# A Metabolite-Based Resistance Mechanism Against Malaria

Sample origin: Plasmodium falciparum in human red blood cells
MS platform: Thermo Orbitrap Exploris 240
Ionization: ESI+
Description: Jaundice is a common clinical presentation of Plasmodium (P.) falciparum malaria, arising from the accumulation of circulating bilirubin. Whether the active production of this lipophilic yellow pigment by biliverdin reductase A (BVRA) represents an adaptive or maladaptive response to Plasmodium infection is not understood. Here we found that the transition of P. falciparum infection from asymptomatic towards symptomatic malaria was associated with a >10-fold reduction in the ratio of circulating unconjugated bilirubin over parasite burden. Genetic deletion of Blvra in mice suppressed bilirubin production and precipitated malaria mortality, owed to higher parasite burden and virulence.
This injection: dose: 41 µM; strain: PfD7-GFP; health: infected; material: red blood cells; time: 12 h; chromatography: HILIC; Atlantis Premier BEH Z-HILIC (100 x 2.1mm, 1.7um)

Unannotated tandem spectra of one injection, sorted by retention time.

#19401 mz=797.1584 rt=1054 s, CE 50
Peak m/z: 840.4370,980.0022,2641.3411,3013.2578
abundance: 89,85,87,100

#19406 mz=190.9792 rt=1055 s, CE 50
Peak m/z: 53.2374,59.8391,68.2751,69.4577,86.8614,88.1655,93.9999,105.9631,127.6622,147.4630
abundance: 46,47,49,45,51,45,44,100,42,45

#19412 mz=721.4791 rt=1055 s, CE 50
Peak m/z: 85.6492,87.6538,107.0302,114.8090,664.5697,680.0565
abundance: 92,100,78,77,90,96

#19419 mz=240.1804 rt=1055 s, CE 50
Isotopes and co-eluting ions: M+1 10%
Peak m/z: 61.2780,71.5747,89.8691,105.9515,137.1992,178.2421
abundance: 81,87,88,95,100,97

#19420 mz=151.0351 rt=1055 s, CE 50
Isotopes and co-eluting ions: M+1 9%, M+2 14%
Peak m/z: 45.0334,68.9821,86.9931,100.0241,128.0193
abundance: 100,43,27,47,71

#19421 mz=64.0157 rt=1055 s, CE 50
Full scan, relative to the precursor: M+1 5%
Peak m/z: 49.3259
abundance: 100

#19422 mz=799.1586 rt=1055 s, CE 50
Peak m/z: 84.0808,110.0712,129.1032,232.1915,618.9982
abundance: 81,100,57,46,50

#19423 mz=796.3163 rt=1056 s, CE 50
Peak m/z: 110.0711,231.4555,354.0996
abundance: 100,81,71

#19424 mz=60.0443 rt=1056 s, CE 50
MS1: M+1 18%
Peak m/z: 42.0337,43.0178,60.0443
abundance: 2,33,100

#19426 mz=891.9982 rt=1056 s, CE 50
Peak m/z: 110.0712,120.0800,129.1021,202.8192,399.1082,502.9276,762.7185
abundance: 100,37,42,35,30,35,34

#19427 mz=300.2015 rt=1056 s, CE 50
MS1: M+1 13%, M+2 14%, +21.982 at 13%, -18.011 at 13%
Peak m/z: 63.8983,67.0316,89.0597,121.9362,123.8525,197.9452
abundance: 76,73,100,78,63,64

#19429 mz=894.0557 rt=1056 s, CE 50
Peak m/z: 110.0713,346.8570,555.5619
abundance: 100,29,30
